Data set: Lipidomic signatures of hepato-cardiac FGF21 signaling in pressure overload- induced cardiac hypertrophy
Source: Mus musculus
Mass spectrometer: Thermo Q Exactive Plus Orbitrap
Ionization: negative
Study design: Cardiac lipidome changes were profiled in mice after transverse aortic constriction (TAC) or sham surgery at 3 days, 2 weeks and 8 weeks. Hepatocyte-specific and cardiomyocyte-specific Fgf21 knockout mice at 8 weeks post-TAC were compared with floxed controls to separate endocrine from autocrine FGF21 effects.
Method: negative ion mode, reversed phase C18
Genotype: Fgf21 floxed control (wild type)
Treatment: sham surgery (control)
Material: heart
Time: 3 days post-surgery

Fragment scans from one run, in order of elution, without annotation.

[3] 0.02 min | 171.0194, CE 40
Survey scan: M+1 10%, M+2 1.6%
171.0191,999;
104.9942,36;
92.9943,35;
115.9194,26;
130.9936,16;
142.9916,14;
150.9998,14;
102.9988,13;
82.9920,13;
69.8917,12;
144.0047,11

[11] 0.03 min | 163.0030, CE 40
118.9913,999;
116.9193,804;
163.0020,789;
92.9943,774;
142.9918,483;
69.9019,295;
116.9269,288;
91.0174,267;
135.0434,247;
94.9927,195;
119.0490,190;
119.0115,149

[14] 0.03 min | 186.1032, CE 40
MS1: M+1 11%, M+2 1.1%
186.1028,999;
170.0716,173;
99.9242,77;
145.0757,45;
115.9190,45;
69.9114,36;
158.8915,32;
60.9117,21

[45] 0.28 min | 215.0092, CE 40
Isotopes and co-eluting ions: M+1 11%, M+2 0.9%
215.0095,999;
144.0079,125;
171.0190,22;
172.0030,16

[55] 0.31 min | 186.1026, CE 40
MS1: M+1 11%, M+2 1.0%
186.1028,999;
170.0717,189;
99.9244,96;
115.9193,49;
145.0758,43;
158.8919,33;
142.8970,32;
64.0703,22;
143.8303,21

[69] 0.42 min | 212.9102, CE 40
118.9229,999;
212.9104,246;
112.9840,51;
192.9896,47

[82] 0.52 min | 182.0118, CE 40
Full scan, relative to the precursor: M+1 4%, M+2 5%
149.9855,999;
182.0119,433;
79.9558,237;
146.8675,104;
144.8706,54

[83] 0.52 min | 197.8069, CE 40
162.8381,999;
197.8073,521;
160.8411,364

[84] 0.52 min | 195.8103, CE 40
160.8410,999;
195.8103,407

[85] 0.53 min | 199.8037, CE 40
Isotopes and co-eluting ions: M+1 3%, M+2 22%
162.8381,999;
164.8351,922;
199.8043,805

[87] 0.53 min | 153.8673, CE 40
153.8676,999;
118.8983,14

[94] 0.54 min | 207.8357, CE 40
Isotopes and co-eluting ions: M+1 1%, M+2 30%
124.0059,999;
79.9558,587;
187.7745,234

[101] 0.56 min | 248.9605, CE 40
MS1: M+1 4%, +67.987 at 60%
112.9843,999

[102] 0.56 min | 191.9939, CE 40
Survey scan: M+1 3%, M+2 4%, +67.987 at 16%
124.0061,999;
79.9558,148

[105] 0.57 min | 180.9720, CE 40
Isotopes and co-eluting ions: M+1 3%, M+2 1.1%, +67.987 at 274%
112.9843,999;
135.0075,141;
68.9941,77;
125.0230,67;
153.0178,54;
79.0173,44

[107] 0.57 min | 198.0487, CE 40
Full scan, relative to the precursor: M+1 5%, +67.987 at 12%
88.0389,999;
130.0609,166;
183.0055,51

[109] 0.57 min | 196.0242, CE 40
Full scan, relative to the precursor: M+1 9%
181.0008,999;
196.0245,362;
135.0075,296;
153.0181,142;
125.0231,114;
107.0123,44

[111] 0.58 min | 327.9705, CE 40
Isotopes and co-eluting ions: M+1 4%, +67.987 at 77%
124.0061,999;
115.9190,205;
130.0169,167;
143.0685,156;
279.9611,152

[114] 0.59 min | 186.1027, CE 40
114.0230,999;
186.1019,589;
115.0195,426;
130.0160,413;
157.9992,163;
99.9244,136;
170.0716,112;
131.0119,110;
125.0959,108;
158.0111,98;
132.0196,95;
97.9297,67;
160.0149,66;
71.0121,60;
159.0076,50;
115.9191,49;
158.8922,44;
142.8967,40

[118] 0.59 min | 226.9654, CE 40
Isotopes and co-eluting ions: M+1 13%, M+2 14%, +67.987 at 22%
130.9824,999;
158.9775,741;
102.9873,352;
86.9922,55

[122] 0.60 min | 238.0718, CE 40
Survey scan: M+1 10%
194.0816,999;
238.0723,914;
124.0061,374;
211.0481,85;
79.9557,56;
163.9865,52

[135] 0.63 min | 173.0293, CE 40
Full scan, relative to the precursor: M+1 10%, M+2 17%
145.0346,999;
117.0394,592;
102.9873,381;
129.0908,224;
173.0256,222;
99.9244,221;
115.9194,136;
111.0800,120;
131.0813,108;
116.9273,105;
130.9823,90;
144.9983,87;
101.0032,75;
115.0193,74;
100.9242,67;
74.9921,53;
154.9467,51

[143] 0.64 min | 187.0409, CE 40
158.8922,999;
125.0959,944;
142.8972,933;
99.9244,668;
143.8980,626;
159.8931,577;
117.0394,516;
187.0407,397;
159.0863,330;
115.0192,294;
115.9193,244;
100.9244,235;
116.9941,234;
145.0345,209;
92.9940,162;
143.1066,144;
140.9288,124;
59.0122,114;
166.9912,110;
117.0468,94;
97.0642,93;
141.0908,91;
141.9273,85;
65.9610,79;
136.0273,75;
144.9451,74

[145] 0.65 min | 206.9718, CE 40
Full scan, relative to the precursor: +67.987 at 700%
162.9819,999;
164.8946,928;
118.9917,881;
206.9718,279;
162.8921,273;
75.0016,266;
92.9942,141;
116.9942,68;
177.8795,61;
148.8985,55;
186.9986,51;
146.9859,48;
166.9928,48;
70.0458,47;
68.9941,45;
174.8603,43;
188.8353,41

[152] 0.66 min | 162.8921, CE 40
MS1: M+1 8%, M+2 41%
162.8924,999;
118.9251,43;
134.9840,35;
104.9850,34;
118.9915,28;
92.9942,26;
145.8893,25;
116.9196,19;
132.9799,18;
119.0489,15;
106.9890,14;
142.9916,13;
91.0171,11;
116.9269,8;
118.9326,6;
119.0124,6;
117.9174,6;
132.1722,6;
89.8920,5

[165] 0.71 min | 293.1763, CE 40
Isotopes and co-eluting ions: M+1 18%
221.1544,999;
236.1055,897;
220.1467,673;
293.1760,109;
192.1149,93;
205.1229,89;
71.0123,87;
235.1342,74;
207.1385,67;
177.0912,64;
127.0751,44

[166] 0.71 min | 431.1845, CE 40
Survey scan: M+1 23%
355.1684,999;
385.1803,773;
431.1863,495;
205.1597,463;
148.9996,385;
78.9576,203;
286.3508,135;
231.0066,134;
180.9596,130;
124.9838,130;
172.8250,126;
173.1349,125

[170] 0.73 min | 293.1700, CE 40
221.1544,999;
236.1055,877;
220.1467,573;
71.0123,92;
205.1228,78;
192.1149,77;
177.0912,58;
207.1386,52;
235.1341,46

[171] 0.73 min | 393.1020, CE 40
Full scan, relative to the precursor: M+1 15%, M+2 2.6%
99.9243,999;
393.1026,547;
116.9272,283;
171.9460,209;
115.9193,132

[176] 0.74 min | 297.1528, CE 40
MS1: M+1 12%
297.1527,999;
183.0113,440;
216.0090,34;
197.0273,31;
68.9940,26;
62.9625,22;
256.9843,18

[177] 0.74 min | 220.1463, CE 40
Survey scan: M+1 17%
220.1467,999;
205.1229,256;
215.8456,95;
148.0518,82;
99.9242,25;
98.9476,24;
177.1272,14;
216.8465,10

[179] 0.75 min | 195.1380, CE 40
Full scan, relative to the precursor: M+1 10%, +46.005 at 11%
195.1383,999;
130.9913,85;
167.1434,68;
92.9276,52;
179.1069,49;
109.0646,46;
111.0801,34;
118.9227,24;
176.8943,22;
178.8582,19;
61.9866,14;
177.9023,13;
148.8592,12;
91.9198,12;
159.8834,11;
125.0962,10;
183.1382,9;
154.9923,9;
166.9918,7;
164.9926,7;
115.9869,7;
148.9658,6

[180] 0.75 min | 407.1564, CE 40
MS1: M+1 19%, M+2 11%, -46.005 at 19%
304.0799,999;
361.1524,668;
220.1467,337;
321.1198,330;
276.0860,148;
250.0701,142;
307.1416,135;
278.0995,115;
190.0990,85;
221.1547,80;
386.9890,67;
293.1262,64;
68.9942,63;
204.2412,62;
259.9102,62;
222.0763,58;
112.9832,57

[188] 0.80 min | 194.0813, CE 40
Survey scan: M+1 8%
194.0815,999;
91.9299,224;
90.9220,188;
107.9249,99;
93.9455,60;
109.9408,59;
149.9354,43;
99.9241,28;
108.9327,27;
92.9273,22;
130.9913,20;
178.0501,19;
158.8849,18;
61.9867,14;
177.8592,14;
178.8576,14;
164.0835,13;
159.8832,12;
185.1309,9

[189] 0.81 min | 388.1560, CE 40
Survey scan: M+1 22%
164.0343,999;
388.1569,714;
228.0665,80

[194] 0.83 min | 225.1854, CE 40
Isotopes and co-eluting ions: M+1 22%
225.1859,999;
204.9893,167;
100.9444,65;
132.9894,48;
92.9944,47;
128.9941,43;
111.0052,39;
59.0121,37;
152.1213,35;
130.9913,32;
137.9331,32;
178.9013,30;
130.9753,28;
161.0625,27

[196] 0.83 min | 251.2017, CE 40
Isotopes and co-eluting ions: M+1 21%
251.2020,999;
210.9813,51;
230.9885,46;
116.9941,40;
182.9868,34;
140.9944,20;
210.9996,20;
190.9916,19;
191.0124,18;
154.9917,17;
162.9985,15;
167.9215,15;
79.0692,14

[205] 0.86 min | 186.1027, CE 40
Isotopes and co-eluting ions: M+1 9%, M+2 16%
186.1028,999;
99.9243,210;
170.0713,159;
115.9193,70;
142.8970,57;
158.8923,51;
100.9243,38;
116.9944,27;
101.9225,24;
127.8878,24;
145.0759,24;
166.9920,22

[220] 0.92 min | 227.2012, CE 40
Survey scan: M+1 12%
227.2016,999;
142.9913,169;
92.9939,123;
162.9971,112;
61.9867,92;
107.9249,70;
186.9984,56;
130.9821,55;
178.9916,52;
99.9244,50;
206.9877,44;
140.9943,43;
213.8513,41;
118.9227,39;
166.9931,35;
207.0060,26;
102.9871,24;
135.9172,24;
158.9769,23;
68.9944,21;
63.0584,19;
90.9974,19;
71.9341,17

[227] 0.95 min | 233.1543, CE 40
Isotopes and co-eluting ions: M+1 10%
233.1548,999;
212.9978,102;
116.9941,81;
68.9496,59;
164.9960,54;
144.9892,50;
192.9916,48;
172.9841,43;
185.0008,34;
166.9920,30;
204.9893,28;
128.9947,25;
160.2011,17
